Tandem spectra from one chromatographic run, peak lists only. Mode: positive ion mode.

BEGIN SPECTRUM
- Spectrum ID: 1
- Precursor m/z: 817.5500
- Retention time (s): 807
| m/z | intensità |
| ----- | ----- |
| 115.0791 | 23 |
| 301.2545 | 22 |
| 327.2572 | 73 |
| 416.3182 | 23 |
| 475.3683 | 24 |
| 505.3247 | 23 |
| 527.3913 | 69 |
| 528.3589 | 37 |
| 617.5505 | 32 |
| 817.5513 | 1000 |
END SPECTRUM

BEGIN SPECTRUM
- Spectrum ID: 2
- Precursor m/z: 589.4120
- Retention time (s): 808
| m/z | intensità |
| ----- | ----- |
| 227.0644 | 743 |
| 231.1678 | 886 |
| 232.1680 | 714 |
| 322.6903 | 1000 |
| 356.2314 | 771 |
| 390.8499 | 743 |
| 445.3965 | 714 |
| 488.8905 | 743 |
| 572.4245 | 686 |
| 572.4742 | 771 |
END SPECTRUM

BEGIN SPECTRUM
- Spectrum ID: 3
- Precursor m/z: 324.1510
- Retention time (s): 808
| m/z | intensità |
| ----- | ----- |
| 93.0670 | 240 |
| 171.1207 | 307 |
| 224.1501 | 280 |
| 226.0703 | 267 |
| 278.8956 | 267 |
| 280.2113 | 253 |
| 282.1314 | 240 |
| 294.9807 | 280 |
| 295.2368 | 800 |
| 309.1497 | 1000 |
END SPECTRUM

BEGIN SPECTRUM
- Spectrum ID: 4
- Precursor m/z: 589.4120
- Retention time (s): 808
| m/z | intensità |
| ----- | ----- |
| 81.0696 | 667 |
| 89.0533 | 463 |
| 174.1618 | 445 |
| 175.1479 | 611 |
| 196.0858 | 370 |
| 201.1124 | 1000 |
| 217.1672 | 370 |
| 307.1577 | 407 |
| 346.1613 | 463 |
| 459.1203 | 611 |
END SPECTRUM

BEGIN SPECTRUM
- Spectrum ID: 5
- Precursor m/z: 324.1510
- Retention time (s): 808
| m/z | intensità |
| ----- | ----- |
| 81.0703 | 556 |
| 93.0293 | 333 |
| 226.0931 | 1000 |
| 267.0291 | 375 |
| 267.1064 | 486 |
| 279.1219 | 514 |
| 280.1249 | 500 |
| 284.2971 | 500 |
| 294.2278 | 347 |
| 295.1484 | 333 |
END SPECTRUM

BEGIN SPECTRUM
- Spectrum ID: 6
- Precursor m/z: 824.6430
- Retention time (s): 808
| m/z | intensità |
| ----- | ----- |
| 115.0790 | 16 |
| 227.2021 | 156 |
| 228.1942 | 21 |
| 228.2081 | 23 |
| 261.1821 | 21 |
| 341.2081 | 23 |
| 417.3110 | 19 |
| 673.9380 | 16 |
| 739.4680 | 15 |
| 824.6508 | 1000 |
END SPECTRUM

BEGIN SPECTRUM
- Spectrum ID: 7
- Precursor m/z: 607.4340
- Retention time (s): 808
| m/z | intensità |
| ----- | ----- |
| 113.1166 | 368 |
| 133.0962 | 397 |
| 317.1948 | 441 |
| 379.2928 | 397 |
| 391.2830 | 368 |
| 405.2943 | 368 |
| 409.2822 | 1000 |
| 409.2945 | 882 |
| 437.3237 | 559 |
| 495.2628 | 632 |
END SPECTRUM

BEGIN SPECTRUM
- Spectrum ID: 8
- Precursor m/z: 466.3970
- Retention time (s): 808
| m/z | intensità |
| ----- | ----- |
| 83.0943 | 60 |
| 100.1114 | 53 |
| 128.0724 | 360 |
| 128.0783 | 118 |
| 129.0772 | 58 |
| 160.0135 | 79 |
| 182.1555 | 319 |
| 210.1493 | 1000 |
| 325.2545 | 66 |
| 448.2504 | 71 |
END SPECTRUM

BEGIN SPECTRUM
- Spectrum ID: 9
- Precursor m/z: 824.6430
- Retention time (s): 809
| m/z | intensità |
| ----- | ----- |
| 197.1205 | 31 |
| 227.1986 | 141 |
| 227.2136 | 43 |
| 228.2014 | 63 |
| 551.8853 | 32 |
| 701.5698 | 45 |
| 755.6028 | 32 |
| 771.6260 | 51 |
| 780.6667 | 29 |
| 824.6489 | 1000 |
END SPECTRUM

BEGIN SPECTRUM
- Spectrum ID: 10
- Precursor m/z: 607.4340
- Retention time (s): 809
| m/z | intensità |
| ----- | ----- |
| 146.0925 | 446 |
| 151.1031 | 462 |
| 219.0313 | 493 |
| 239.1720 | 1000 |
| 363.2583 | 554 |
| 382.2607 | 831 |
| 405.3051 | 462 |
| 410.2833 | 416 |
| 437.3383 | 892 |
| 547.8591 | 446 |
END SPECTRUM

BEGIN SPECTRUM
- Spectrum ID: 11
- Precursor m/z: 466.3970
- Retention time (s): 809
| m/z | intensità |
| ----- | ----- |
| 100.0738 | 156 |
| 100.0821 | 91 |
| 111.0402 | 77 |
| 111.0490 | 103 |
| 128.0681 | 316 |
| 128.0767 | 296 |
| 182.1588 | 263 |
| 210.1486 | 1000 |
| 210.1609 | 234 |
| 211.1547 | 117 |
END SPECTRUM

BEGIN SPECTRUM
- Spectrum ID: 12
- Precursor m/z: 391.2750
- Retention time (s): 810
| m/z | intensità |
| ----- | ----- |
| 109.0981 | 439 |
| 121.0935 | 737 |
| 135.1133 | 421 |
| 149.1346 | 439 |
| 191.0809 | 439 |
| 191.1779 | 403 |
| 215.1810 | 824 |
| 231.2166 | 509 |
| 243.9522 | 1000 |
| 266.0578 | 491 |
END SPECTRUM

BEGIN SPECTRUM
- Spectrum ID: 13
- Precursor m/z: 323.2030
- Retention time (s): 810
| m/z | intensità |
| ----- | ----- |
| 71.0143 | 239 |
| 83.0838 | 250 |
| 123.0499 | 272 |
| 249.9859 | 250 |
| 266.0211 | 500 |
| 267.0271 | 500 |
| 267.0960 | 250 |
| 282.0443 | 1000 |
| 282.0593 | 228 |
| 308.2299 | 250 |
END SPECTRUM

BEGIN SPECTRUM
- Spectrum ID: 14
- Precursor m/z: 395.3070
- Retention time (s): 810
| m/z | intensità |
| ----- | ----- |
| 73.0541 | 310 |
| 81.0700 | 416 |
| 89.0642 | 301 |
| 95.0918 | 381 |
| 97.1024 | 1000 |
| 150.0925 | 239 |
| 199.1424 | 230 |
| 217.1985 | 673 |
| 311.2481 | 691 |
| 354.3930 | 283 |
END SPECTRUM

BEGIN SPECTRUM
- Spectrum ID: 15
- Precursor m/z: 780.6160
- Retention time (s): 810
| m/z | intensità |
| ----- | ----- |
| 117.0916 | 251 |
| 205.0910 | 208 |
| 227.2010 | 1000 |
| 322.2767 | 262 |
| 429.1615 | 202 |
| 497.3417 | 372 |
| 511.3995 | 262 |
| 524.3600 | 208 |
| 593.3419 | 235 |
| 730.3812 | 175 |
END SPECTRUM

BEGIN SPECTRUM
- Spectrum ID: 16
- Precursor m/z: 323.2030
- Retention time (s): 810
| m/z | intensità |
| ----- | ----- |
| 98.9891 | 663 |
| 123.0476 | 297 |
| 241.0934 | 248 |
| 244.0601 | 248 |
| 251.1578 | 307 |
| 281.1435 | 1000 |
| 282.0564 | 396 |
| 283.0497 | 703 |
| 294.1350 | 297 |
| 295.1418 | 277 |
END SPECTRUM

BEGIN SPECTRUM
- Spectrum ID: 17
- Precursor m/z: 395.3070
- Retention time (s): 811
| m/z | intensità |
| ----- | ----- |
| 109.1092 | 1000 |
| 121.1008 | 772 |
| 137.1338 | 500 |
| 149.1423 | 465 |
| 177.1660 | 579 |
| 203.1539 | 526 |
| 261.2633 | 386 |
| 313.1617 | 500 |
| 354.3770 | 377 |
| 395.3068 | 579 |
END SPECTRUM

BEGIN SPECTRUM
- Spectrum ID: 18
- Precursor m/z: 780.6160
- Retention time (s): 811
| m/z | intensità |
| ----- | ----- |
| 101.0683 | 99 |
| 137.1048 | 45 |
| 227.1905 | 77 |
| 227.2005 | 155 |
| 359.2734 | 32 |
| 592.5051 | 60 |
| 656.5364 | 79 |
| 662.4918 | 33 |
| 765.7016 | 34 |
| 780.6212 | 1000 |
END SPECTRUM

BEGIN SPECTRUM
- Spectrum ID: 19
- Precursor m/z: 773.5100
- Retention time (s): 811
| m/z | intensità |
| ----- | ----- |
| 59.0505 | 11 |
| 101.0635 | 12 |
| 233.1794 | 18 |
| 262.2017 | 18 |
| 291.2188 | 20 |
| 321.7544 | 24 |
| 379.7903 | 14 |
| 558.4677 | 11 |
| 615.5037 | 16 |
| 773.5172 | 1000 |
END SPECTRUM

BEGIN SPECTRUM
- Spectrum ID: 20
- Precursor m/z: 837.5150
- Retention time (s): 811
| m/z | intensità |
| ----- | ----- |
| 227.1785 | 21 |
| 301.2786 | 26 |
| 441.2968 | 19 |
| 528.3861 | 20 |
| 579.1177 | 19 |
| 730.5229 | 18 |
| 758.5466 | 16 |
| 811.5266 | 23 |
| 820.4863 | 19 |
| 837.5162 | 1000 |
END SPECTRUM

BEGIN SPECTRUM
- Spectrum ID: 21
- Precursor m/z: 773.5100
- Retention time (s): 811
| m/z | intensità |
| ----- | ----- |
| 115.0738 | 11 |
| 117.0937 | 19 |
| 175.1351 | 14 |
| 393.3009 | 12 |
| 453.3086 | 12 |
| 659.4338 | 10 |
| 708.6547 | 11 |
| 758.7684 | 22 |
| 759.5498 | 11 |
| 773.5181 | 1000 |
END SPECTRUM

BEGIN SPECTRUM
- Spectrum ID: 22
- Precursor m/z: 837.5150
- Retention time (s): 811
| m/z | intensità |
| ----- | ----- |
| 109.1050 | 37 |
| 204.1522 | 27 |
| 308.2477 | 21 |
| 345.0233 | 29 |
| 420.3521 | 32 |
| 433.0818 | 25 |
| 706.4781 | 23 |
| 746.5201 | 39 |
| 815.9765 | 31 |
| 837.5080 | 1000 |
END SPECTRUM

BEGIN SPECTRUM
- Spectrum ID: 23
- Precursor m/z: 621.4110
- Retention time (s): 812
| m/z | intensità |
| ----- | ----- |
| 185.1171 | 425 |
| 187.1548 | 425 |
| 233.1640 | 383 |
| 290.2070 | 425 |
| 336.2347 | 744 |
| 336.2915 | 829 |
| 365.3326 | 404 |
| 381.2300 | 511 |
| 490.9544 | 404 |
| 572.4492 | 1000 |
END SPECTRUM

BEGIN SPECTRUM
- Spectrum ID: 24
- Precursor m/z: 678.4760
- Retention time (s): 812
| m/z | intensità |
| ----- | ----- |
| 150.0705 | 144 |
| 167.1145 | 122 |
| 177.1046 | 130 |
| 352.3230 | 126 |
| 408.3435 | 122 |
| 579.5470 | 144 |
| 622.3271 | 126 |
| 651.3831 | 161 |
| 665.4766 | 113 |
| 678.4828 | 1000 |
END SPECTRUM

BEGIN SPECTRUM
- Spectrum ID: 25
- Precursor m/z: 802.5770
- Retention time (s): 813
| m/z | intensità |
| ----- | ----- |
| 125.1029 | 26 |
| 144.1061 | 28 |
| 195.1205 | 67 |
| 219.1732 | 80 |
| 219.1801 | 32 |
| 221.1897 | 23 |
| 415.3592 | 26 |
| 701.4214 | 28 |
| 721.4975 | 43 |
| 802.5820 | 1000 |
END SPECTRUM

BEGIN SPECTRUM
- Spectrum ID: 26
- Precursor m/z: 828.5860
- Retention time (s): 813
| m/z | intensità |
| ----- | ----- |
| 175.1368 | 280 |
| 186.1177 | 478 |
| 215.1447 | 293 |
| 225.2633 | 217 |
| 365.1360 | 229 |
| 387.7677 | 178 |
| 447.3027 | 210 |
| 657.5131 | 388 |
| 680.0934 | 229 |
| 828.5873 | 1000 |
END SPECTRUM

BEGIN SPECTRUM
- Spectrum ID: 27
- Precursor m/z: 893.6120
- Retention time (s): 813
| m/z | intensità |
| ----- | ----- |
| 272.1824 | 51 |
| 293.6801 | 56 |
| 309.2098 | 49 |
| 333.2617 | 66 |
| 528.4478 | 62 |
| 547.3839 | 43 |
| 698.7612 | 87 |
| 736.4048 | 70 |
| 840.6497 | 56 |
| 893.6013 | 1000 |
END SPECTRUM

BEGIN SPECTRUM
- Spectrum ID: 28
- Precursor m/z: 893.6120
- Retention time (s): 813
| m/z | intensità |
| ----- | ----- |
| 115.0812 | 138 |
| 295.2304 | 76 |
| 438.2500 | 102 |
| 496.3535 | 108 |
| 580.6300 | 73 |
| 587.8011 | 79 |
| 607.3542 | 82 |
| 725.4789 | 70 |
| 761.5240 | 100 |
| 893.6140 | 1000 |
END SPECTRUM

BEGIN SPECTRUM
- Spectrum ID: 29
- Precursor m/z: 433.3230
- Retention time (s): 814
| m/z | intensità |
| ----- | ----- |
| 135.1267 | 860 |
| 137.1365 | 505 |
| 149.0353 | 495 |
| 163.0610 | 485 |
| 177.0771 | 404 |
| 177.1769 | 475 |
| 233.2272 | 434 |
| 355.1551 | 444 |
| 392.3077 | 1000 |
| 393.3141 | 828 |
END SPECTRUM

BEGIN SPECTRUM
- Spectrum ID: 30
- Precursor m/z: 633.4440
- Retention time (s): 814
| m/z | intensità |
| ----- | ----- |
| 171.1494 | 79 |
| 264.2467 | 53 |
| 268.2816 | 67 |
| 270.1822 | 53 |
| 287.1331 | 47 |
| 336.3051 | 59 |
| 359.4275 | 79 |
| 463.2021 | 51 |
| 499.4527 | 59 |
| 633.4448 | 1000 |
END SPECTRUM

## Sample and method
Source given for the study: cover crops
Preparation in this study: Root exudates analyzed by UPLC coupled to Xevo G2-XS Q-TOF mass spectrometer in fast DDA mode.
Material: root exudate
Title: CoverCrop RootExudates LCMS/MS DDA
Repository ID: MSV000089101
